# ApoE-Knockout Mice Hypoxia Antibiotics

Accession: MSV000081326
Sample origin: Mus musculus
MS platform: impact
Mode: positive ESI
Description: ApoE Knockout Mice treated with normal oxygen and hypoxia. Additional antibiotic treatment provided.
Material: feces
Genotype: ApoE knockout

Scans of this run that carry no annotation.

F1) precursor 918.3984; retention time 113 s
- {121.028, 9.8}
- {126.054, 8.3}
- {138.055, 8.4}
- {167.034, 21.5}
- {179.034, 9.4}
- {186.077, 12.0}
- {196.061, 8.5}
- {197.044, 19.7}
- {199.107, 9.3}
- {204.086, 26.4}
- {214.074, 7.8}
- {215.055, 7.0}
- {231.098, 10.2}
- {232.082, 7.2}
- {256.082, 9.4}
- {274.091, 100.0}
- {275.094, 17.6}
- {276.098, 5.6}
- {292.100, 33.7}
- {312.193, 9.0}
- {347.191, 5.7}
- {426.230, 7.2}
- {542.280, 5.6}
- {545.292, 48.2}
- {546.294, 11.5}
- {655.364, 13.0}
- {888.465, 22.9}
- {889.470, 10.3}

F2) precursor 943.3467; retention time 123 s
- {114.036, 2.2}
- {160.043, 100.0}
- {161.046, 7.9}
- {162.039, 2.1}
- {191.081, 12.5}
- {192.084, 1.3}
- {337.253, 4.1}
- {350.116, 40.4}
- {351.118, 5.9}
- {352.115, 2.3}
- {460.251, 3.0}
- {462.266, 20.0}
- {463.268, 5.1}
- {464.266, 1.7}
- {478.261, 4.6}
- {479.265, 1.4}
- {480.276, 9.8}
- {481.280, 2.1}
- {496.271, 1.2}
- {498.288, 5.0}
- {499.290, 1.2}
- {514.284, 1.7}
- {516.298, 1.8}
- {865.402, 1.8}

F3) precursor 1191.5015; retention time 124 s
- {337.252, 11.2}
- {338.254, 4.1}
- {462.267, 100.0}
- {463.269, 30.7}
- {464.268, 8.0}
- {465.266, 1.9}
- {480.277, 69.3}
- {481.281, 20.9}
- {482.277, 5.2}
- {498.287, 65.2}
- {499.290, 17.0}
- {500.288, 5.4}
- {516.297, 14.1}
- {517.301, 4.0}
- {995.565, 4.2}
- {996.570, 2.1}
- {1013.577, 14.3}
- {1014.577, 8.1}
- {1015.576, 3.8}
- {1031.586, 12.7}
- {1032.587, 7.9}
- {1033.586, 3.5}
- {1093.526, 3.2}
- {1094.530, 2.6}
- {1111.542, 8.8}
- {1112.548, 4.6}
- {1113.547, 3.2}
- {1191.497, 2.0}

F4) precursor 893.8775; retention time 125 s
- {126.022, 2.5}
- {159.117, 1.0}
- {208.064, 2.0}
- {209.130, 1.5}
- {225.161, 1.0}
- {227.142, 2.7}
- {229.159, 1.2}
- {319.240, 6.7}
- {320.245, 1.4}
- {337.252, 25.9}
- {338.253, 5.3}
- {352.157, 2.0}
- {354.172, 1.2}
- {420.221, 1.3}
- {462.266, 100.0}
- {463.268, 29.6}
- {464.267, 9.4}
- {465.264, 2.1}
- {478.258, 1.4}
- {480.277, 39.8}
- {481.280, 14.0}
- {482.275, 3.5}
- {483.275, 1.0}
- {498.287, 27.6}
- {499.289, 10.1}
- {500.290, 2.2}
- {516.298, 5.6}
- {517.302, 1.8}

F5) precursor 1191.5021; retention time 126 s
- {319.240, 3.4}
- {337.252, 11.8}
- {338.254, 4.1}
- {462.266, 100.0}
- {463.270, 30.0}
- {464.266, 7.7}
- {465.273, 2.1}
- {480.277, 74.7}
- {481.280, 20.6}
- {482.276, 7.5}
- {498.287, 63.3}
- {499.289, 18.5}
- {500.288, 5.0}
- {516.298, 13.2}
- {517.298, 4.1}
- {995.567, 2.5}
- {996.565, 1.9}
- {1013.578, 12.1}
- {1014.577, 6.0}
- {1015.576, 4.0}
- {1031.590, 11.8}
- {1032.590, 6.4}
- {1033.592, 4.2}
- {1093.540, 3.4}
- {1094.541, 2.4}
- {1111.544, 8.7}
- {1112.545, 4.0}
- {1113.548, 2.0}

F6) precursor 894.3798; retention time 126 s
- {126.021, 7.0}
- {159.117, 2.6}
- {208.065, 5.4}
- {209.135, 2.9}
- {227.142, 2.4}
- {227.182, 2.1}
- {234.148, 2.1}
- {241.199, 2.0}
- {319.243, 8.6}
- {320.244, 3.3}
- {337.252, 24.2}
- {338.255, 12.5}
- {339.260, 2.3}
- {342.176, 2.4}
- {352.156, 3.3}
- {462.267, 100.0}
- {463.269, 33.2}
- {464.266, 10.1}
- {465.265, 2.6}
- {476.248, 2.8}
- {480.278, 62.4}
- {481.215, 2.3}
- {481.281, 23.6}
- {482.277, 5.4}
- {498.287, 26.7}
- {499.292, 8.1}
- {500.290, 3.8}
- {516.298, 3.9}

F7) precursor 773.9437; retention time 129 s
- {126.022, 50.2}
- {128.018, 2.1}
- {159.117, 4.4}
- {161.132, 4.4}
- {175.148, 2.2}
- {185.131, 2.2}
- {199.148, 3.7}
- {208.064, 4.5}
- {213.163, 2.5}
- {288.126, 2.1}
- {300.127, 3.1}
- {309.256, 2.6}
- {314.142, 2.3}
- {319.241, 7.4}
- {337.252, 23.7}
- {338.256, 7.6}
- {355.263, 20.0}
- {356.265, 4.9}
- {373.274, 2.0}
- {450.265, 3.9}
- {462.266, 58.7}
- {463.269, 16.1}
- {464.267, 4.9}
- {480.276, 100.0}
- {481.280, 33.1}
- {482.278, 8.1}
- {498.287, 13.6}
- {499.287, 4.5}

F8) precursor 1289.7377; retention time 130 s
- {126.022, 8.1}
- {337.253, 4.1}
- {338.258, 1.9}
- {355.262, 3.8}
- {450.265, 2.7}
- {462.267, 28.9}
- {463.271, 8.8}
- {464.268, 2.8}
- {480.277, 100.0}
- {481.280, 33.0}
- {482.277, 9.2}
- {483.280, 2.2}
- {498.287, 24.7}
- {499.290, 8.0}
- {500.289, 3.3}
- {516.297, 7.5}
- {517.300, 4.3}
- {518.294, 1.1}
- {1013.579, 1.2}
- {1031.587, 21.9}
- {1032.588, 14.7}
- {1033.593, 7.8}
- {1034.592, 3.4}
- {1035.581, 1.0}

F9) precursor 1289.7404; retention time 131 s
- {126.022, 9.1}
- {204.088, 5.4}
- {337.246, 12.5}
- {355.258, 5.7}
- {420.083, 6.2}
- {462.268, 60.7}
- {463.271, 19.9}
- {478.263, 13.2}
- {479.266, 6.3}
- {480.277, 100.0}
- {481.279, 39.4}
- {482.281, 11.1}
- {494.227, 5.1}
- {496.267, 22.7}
- {497.280, 8.9}
- {498.286, 42.4}
- {499.295, 7.6}
- {500.282, 7.6}
- {514.283, 18.1}
- {515.290, 6.9}
- {516.299, 7.0}
- {517.296, 5.5}
- {775.392, 5.6}
- {1011.558, 6.5}
- {1029.565, 6.4}
- {1031.588, 13.3}
- {1032.582, 15.7}
- {1033.580, 7.2}

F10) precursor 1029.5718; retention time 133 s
- {126.020, 27.7}
- {317.224, 7.0}
- {335.236, 11.7}
- {337.257, 6.7}
- {353.246, 16.6}
- {371.254, 7.1}
- {448.248, 8.1}
- {460.251, 15.3}
- {462.265, 43.2}
- {463.267, 10.3}
- {466.261, 11.5}
- {467.266, 8.2}
- {476.241, 18.3}
- {478.262, 54.6}
- {479.265, 20.8}
- {480.275, 35.2}
- {481.280, 8.0}
- {482.276, 6.9}
- {494.259, 14.1}
- {495.262, 7.9}
- {496.270, 100.0}
- {497.272, 34.2}
- {498.281, 29.0}
- {499.293, 9.2}
- {512.267, 31.2}
- {513.268, 9.2}
- {514.276, 14.0}
- {515.286, 8.7}

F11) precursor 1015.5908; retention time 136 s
- {108.048, 1.7}
- {126.022, 3.2}
- {208.066, 4.0}
- {227.143, 2.5}
- {228.147, 1.7}
- {267.152, 1.6}
- {319.242, 1.6}
- {337.252, 22.0}
- {338.257, 8.4}
- {420.218, 2.1}
- {461.254, 1.6}
- {462.266, 100.0}
- {462.341, 2.5}
- {463.269, 37.1}
- {464.270, 13.5}
- {465.274, 2.7}
- {478.259, 2.1}
- {480.204, 3.6}
- {480.276, 46.1}
- {481.279, 13.6}
- {482.280, 5.2}
- {483.285, 1.8}
- {498.287, 16.0}
- {499.291, 7.2}
- {500.286, 2.0}
- {516.297, 6.5}
- {517.301, 2.2}
- {518.299, 1.8}

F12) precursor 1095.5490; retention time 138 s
- {163.113, 2.8}
- {181.045, 2.9}
- {227.141, 3.0}
- {319.242, 4.1}
- {335.246, 2.7}
- {337.251, 21.4}
- {338.254, 6.4}
- {344.164, 2.9}
- {462.267, 100.0}
- {463.270, 31.4}
- {464.279, 18.0}
- {465.281, 6.7}
- {478.259, 5.9}
- {479.276, 3.0}
- {480.277, 55.1}
- {481.280, 14.5}
- {482.285, 12.6}
- {483.295, 5.0}
- {496.274, 4.4}
- {498.286, 27.7}
- {499.292, 10.2}
- {500.289, 5.6}
- {516.295, 19.6}
- {517.294, 2.8}
- {520.273, 2.8}
- {554.245, 2.9}
- {1015.591, 5.5}
- {1016.591, 5.5}

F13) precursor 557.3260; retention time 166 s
- {85.028, 18.1}
- {93.068, 7.1}
- {107.089, 13.9}
- {113.099, 7.8}
- {121.105, 14.5}
- {122.025, 7.9}
- {130.085, 31.7}
- {131.092, 7.2}
- {135.118, 8.4}
- {144.103, 17.8}
- {147.121, 7.1}
- {149.134, 15.3}
- {164.040, 8.0}
- {184.073, 14.5}
- {191.179, 17.1}
- {195.113, 8.0}
- {201.162, 11.8}
- {215.178, 7.3}
- {236.106, 8.2}
- {251.198, 8.8}
- {335.222, 53.6}
- {336.220, 9.8}
- {342.164, 7.8}
- {379.301, 19.2}
- {380.279, 8.2}
- {504.310, 27.3}
- {505.320, 14.3}
- {557.324, 100.0}

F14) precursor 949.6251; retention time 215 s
- {54.063, 3.1}
- {104.107, 29.7}
- {105.110, 8.4}
- {179.148, 2.6}
- {184.074, 39.4}
- {185.055, 3.4}
- {185.082, 4.6}
- {258.110, 3.0}
- {313.288, 2.6}
- {387.349, 2.3}
- {459.160, 2.3}
- {459.250, 11.6}
- {460.251, 5.4}
- {461.253, 3.8}
- {462.259, 3.1}
- {478.327, 11.2}
- {479.336, 5.1}
- {480.678, 2.3}
- {494.309, 2.6}
- {495.583, 2.3}
- {496.339, 100.0}
- {497.343, 30.9}
- {498.341, 7.5}
- {518.320, 15.6}
- {519.323, 11.0}
- {520.323, 4.0}
- {547.349, 2.8}
- {763.013, 2.4}

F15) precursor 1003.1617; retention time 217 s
- {104.107, 36.7}
- {105.110, 2.4}
- {184.074, 38.2}
- {185.077, 1.5}
- {198.089, 1.4}
- {258.109, 1.2}
- {313.274, 1.5}
- {459.248, 28.0}
- {460.252, 6.2}
- {461.256, 1.0}
- {478.329, 8.6}
- {479.330, 1.6}
- {496.340, 100.0}
- {497.343, 31.6}
- {498.344, 4.4}
- {499.344, 2.1}
- {508.339, 3.2}
- {509.343, 2.0}
- {510.354, 3.8}
- {511.362, 1.2}
- {518.322, 80.7}
- {519.325, 23.7}
- {520.327, 6.0}
- {599.436, 2.7}
- {991.671, 16.4}
- {992.673, 7.4}
- {993.678, 3.3}
- {994.687, 1.3}

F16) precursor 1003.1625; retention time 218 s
- {86.096, 1.1}
- {104.107, 29.5}
- {105.111, 2.0}
- {124.996, 1.3}
- {146.982, 2.2}
- {184.074, 39.1}
- {185.076, 2.8}
- {258.111, 1.8}
- {313.272, 1.3}
- {459.248, 29.9}
- {460.252, 6.9}
- {461.259, 1.4}
- {478.330, 5.6}
- {479.337, 1.9}
- {496.340, 100.0}
- {497.343, 26.5}
- {498.346, 5.1}
- {499.351, 1.2}
- {508.334, 2.8}
- {510.355, 4.1}
- {518.321, 69.7}
- {519.325, 19.7}
- {520.328, 4.6}
- {599.440, 2.8}
- {991.671, 14.5}
- {992.670, 8.0}
- {993.678, 2.8}

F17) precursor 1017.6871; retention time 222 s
- {104.107, 9.6}
- {105.111, 2.0}
- {124.999, 1.6}
- {184.073, 100.0}
- {185.076, 4.6}
- {198.090, 1.6}
- {258.113, 1.3}
- {459.250, 1.4}
- {478.329, 3.6}
- {479.331, 1.1}
- {485.262, 1.2}
- {496.338, 58.9}
- {497.341, 13.2}
- {498.353, 2.8}
- {504.345, 1.5}
- {510.357, 2.0}
- {518.322, 4.4}
- {519.246, 1.1}
- {519.327, 2.0}
- {522.265, 1.7}
- {522.354, 38.9}
- {523.264, 1.6}
- {523.358, 9.4}
- {524.364, 2.4}
- {536.368, 1.2}
- {544.336, 3.0}
- {545.330, 1.1}
- {1017.684, 11.0}

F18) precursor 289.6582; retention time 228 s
- {86.095, 10.8}
- {95.084, 9.8}
- {104.107, 43.6}
- {112.991, 27.3}
- {124.998, 16.5}
- {131.002, 14.5}
- {136.931, 16.1}
- {149.012, 36.8}
- {154.939, 11.2}
- {167.026, 12.5}
- {168.081, 13.7}
- {174.993, 11.0}
- {180.956, 15.1}
- {181.026, 15.1}
- {184.074, 100.0}
- {188.927, 9.8}
- {190.963, 29.5}
- {191.944, 10.0}
- {198.969, 18.3}
- {210.969, 24.5}
- {214.942, 10.4}
- {216.979, 23.7}
- {228.975, 16.5}
- {233.923, 15.7}
- {235.917, 11.0}
- {240.099, 21.9}
- {256.000, 11.2}
- {258.119, 10.2}

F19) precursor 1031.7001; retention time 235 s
- {86.092, 8.0}
- {104.107, 88.8}
- {105.112, 18.0}
- {151.116, 9.2}
- {184.074, 76.2}
- {233.214, 9.0}
- {293.305, 9.5}
- {307.217, 7.8}
- {339.290, 8.5}
- {469.665, 9.2}
- {487.257, 8.8}
- {492.336, 15.8}
- {504.337, 10.0}
- {510.355, 100.0}
- {511.361, 31.9}
- {518.317, 9.2}
- {522.301, 22.9}
- {522.352, 87.1}
- {523.359, 29.9}
- {524.365, 14.8}
- {532.324, 8.0}
- {536.377, 9.5}
- {544.340, 44.0}
- {545.309, 7.8}
- {613.448, 9.2}
- {789.728, 9.0}
- {1029.585, 10.9}
- {1031.705, 21.2}

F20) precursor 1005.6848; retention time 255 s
- {89.087, 1.9}
- {104.106, 16.4}
- {105.084, 1.8}
- {184.073, 56.2}
- {185.078, 4.4}
- {189.127, 1.5}
- {198.979, 1.7}
- {258.106, 2.8}
- {341.305, 2.1}
- {435.371, 1.5}
- {466.240, 2.2}
- {483.332, 2.0}
- {487.281, 5.7}
- {506.353, 5.2}
- {507.364, 3.1}
- {508.363, 1.7}
- {522.361, 3.2}
- {524.370, 100.0}
- {525.373, 38.8}
- {526.213, 1.6}
- {526.286, 4.5}
- {526.378, 7.2}
- {527.293, 2.2}
- {545.077, 1.6}
- {546.356, 3.6}
- {547.347, 2.1}
- {985.655, 1.6}
- {986.568, 1.7}

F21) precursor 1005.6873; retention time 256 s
- {104.078, 2.4}
- {104.107, 18.3}
- {105.113, 2.3}
- {184.074, 43.6}
- {186.076, 4.0}
- {210.092, 2.2}
- {335.289, 2.3}
- {341.294, 3.0}
- {454.155, 2.2}
- {459.253, 2.3}
- {465.226, 3.1}
- {482.076, 2.3}
- {487.274, 3.1}
- {488.284, 3.1}
- {506.324, 3.5}
- {506.361, 9.7}
- {507.346, 2.5}
- {524.370, 100.0}
- {525.280, 3.2}
- {525.374, 37.7}
- {526.372, 7.5}
- {527.372, 2.3}
- {546.294, 2.3}
- {546.353, 4.1}
- {547.297, 2.7}
- {682.649, 2.5}
- {816.710, 2.2}
- {918.977, 2.3}

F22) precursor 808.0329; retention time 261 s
- {61.080, 3.7}
- {104.106, 63.7}
- {105.108, 9.3}
- {146.952, 3.5}
- {146.982, 17.5}
- {147.985, 3.5}
- {164.994, 3.6}
- {169.088, 4.8}
- {184.075, 33.8}
- {185.078, 6.0}
- {240.097, 6.5}
- {341.310, 13.1}
- {485.264, 3.8}
- {487.219, 5.1}
- {487.279, 100.0}
- {488.285, 24.6}
- {489.287, 5.3}
- {524.364, 6.6}
- {538.379, 3.6}
- {543.349, 7.8}
- {546.353, 94.2}
- {547.355, 20.5}
- {548.358, 11.3}
- {558.314, 3.6}
- {595.401, 3.9}
- {804.910, 3.8}
- {805.031, 6.2}
- {806.030, 3.6}

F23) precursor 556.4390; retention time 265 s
- {89.066, 9.7}
- {98.984, 7.8}
- {115.086, 7.2}
- {133.086, 24.2}
- {140.066, 11.4}
- {146.986, 6.4}
- {149.096, 9.5}
- {151.077, 6.6}
- {167.107, 6.6}
- {170.076, 6.6}
- {177.108, 4.4}
- {184.073, 100.0}
- {185.077, 21.6}
- {186.080, 5.1}
- {206.925, 6.8}
- {216.923, 7.6}
- {229.160, 6.8}
- {244.173, 6.6}
- {254.140, 13.6}
- {370.337, 8.7}
- {412.680, 6.4}
- {481.215, 7.8}
- {499.285, 4.7}
- {515.299, 7.2}
- {525.397, 8.9}
- {526.310, 6.6}
- {553.408, 9.3}

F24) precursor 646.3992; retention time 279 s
- {103.043, 1.2}
- {163.000, 2.8}
- {165.093, 2.1}
- {166.095, 2.6}
- {173.141, 1.1}
- {181.011, 3.2}
- {187.061, 2.3}
- {199.021, 12.3}
- {200.023, 1.8}
- {217.031, 2.1}
- {225.183, 1.1}
- {230.906, 1.1}
- {234.015, 1.1}
- {319.219, 1.1}
- {329.144, 1.4}
- {407.225, 1.1}
- {428.357, 1.5}
- {451.350, 1.1}
- {452.352, 1.5}
- {468.357, 3.1}
- {469.365, 100.0}
- {470.367, 36.3}
- {471.372, 12.6}
- {472.374, 2.0}
- {627.383, 5.8}
- {628.379, 1.7}
- {644.017, 1.2}
- {646.397, 10.4}

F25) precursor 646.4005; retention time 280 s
- {90.974, 4.8}
- {144.065, 5.0}
- {161.163, 4.7}
- {165.091, 4.8}
- {171.117, 3.1}
- {175.122, 5.4}
- {181.016, 5.9}
- {184.076, 7.6}
- {184.891, 4.3}
- {187.076, 4.2}
- {188.080, 4.2}
- {199.021, 16.0}
- {200.029, 4.7}
- {206.055, 9.2}
- {241.139, 5.1}
- {247.125, 5.1}
- {286.089, 4.7}
- {288.174, 5.7}
- {289.121, 5.4}
- {339.320, 5.9}
- {437.204, 8.2}
- {469.364, 100.0}
- {470.157, 4.8}
- {470.367, 37.7}
- {471.371, 11.3}
- {644.012, 3.7}
- {646.396, 5.1}

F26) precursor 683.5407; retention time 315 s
- {125.000, 2.1}
- {146.986, 2.3}
- {184.039, 2.4}
- {184.073, 30.7}
- {185.074, 5.4}
- {193.127, 3.0}
- {199.021, 2.6}
- {214.239, 2.7}
- {217.134, 2.4}
- {265.830, 2.4}
- {282.283, 1.6}
- {299.210, 2.3}
- {351.252, 2.5}
- {353.265, 100.0}
- {354.073, 1.7}
- {354.271, 28.3}
- {355.269, 5.7}
- {356.268, 2.6}
- {479.290, 1.7}
- {551.474, 2.4}
- {621.961, 1.9}
- {627.338, 2.4}
- {680.446, 4.3}

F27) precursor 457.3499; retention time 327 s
- {127.156, 4.7}
- {144.105, 4.4}
- {151.994, 4.6}
- {152.987, 4.6}
- {163.029, 5.3}
- {184.887, 4.7}
- {199.105, 3.7}
- {457.349, 100.0}

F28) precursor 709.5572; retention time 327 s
- {86.099, 4.8}
- {118.881, 6.0}
- {175.033, 5.9}
- {184.073, 23.7}
- {184.893, 4.8}
- {185.073, 4.0}
- {191.065, 4.7}
- {194.049, 4.8}
- {229.145, 4.8}
- {244.073, 5.6}
- {253.099, 4.7}
- {321.251, 5.9}
- {340.971, 4.8}
- {348.247, 5.1}
- {353.265, 100.0}
- {354.267, 15.7}
- {355.278, 5.3}
- {379.213, 4.2}
- {379.282, 48.2}
- {380.282, 19.7}
- {381.273, 3.7}
- {507.410, 4.2}
- {529.384, 5.3}
- {565.858, 5.4}
- {616.107, 4.8}
- {626.057, 5.3}

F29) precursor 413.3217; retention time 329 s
- {123.077, 6.0}
- {135.118, 6.0}
- {149.135, 5.1}
- {151.021, 5.5}
- {184.074, 10.6}
- {189.118, 6.0}
- {201.004, 5.3}
- {321.312, 5.3}
- {337.199, 5.8}
- {355.201, 5.3}
- {358.323, 7.3}
- {369.147, 5.1}
- {413.323, 100.0}

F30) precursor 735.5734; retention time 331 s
- {86.095, 1.1}
- {98.983, 1.8}
- {125.000, 2.1}
- {157.956, 1.1}
- {184.074, 62.2}
- {185.053, 1.0}
- {185.077, 8.1}
- {252.270, 1.1}
- {349.214, 1.8}
- {379.282, 100.0}
- {380.204, 1.1}
- {380.286, 34.4}
- {381.288, 2.7}
- {573.539, 1.0}
- {732.553, 1.1}
- {733.557, 1.2}
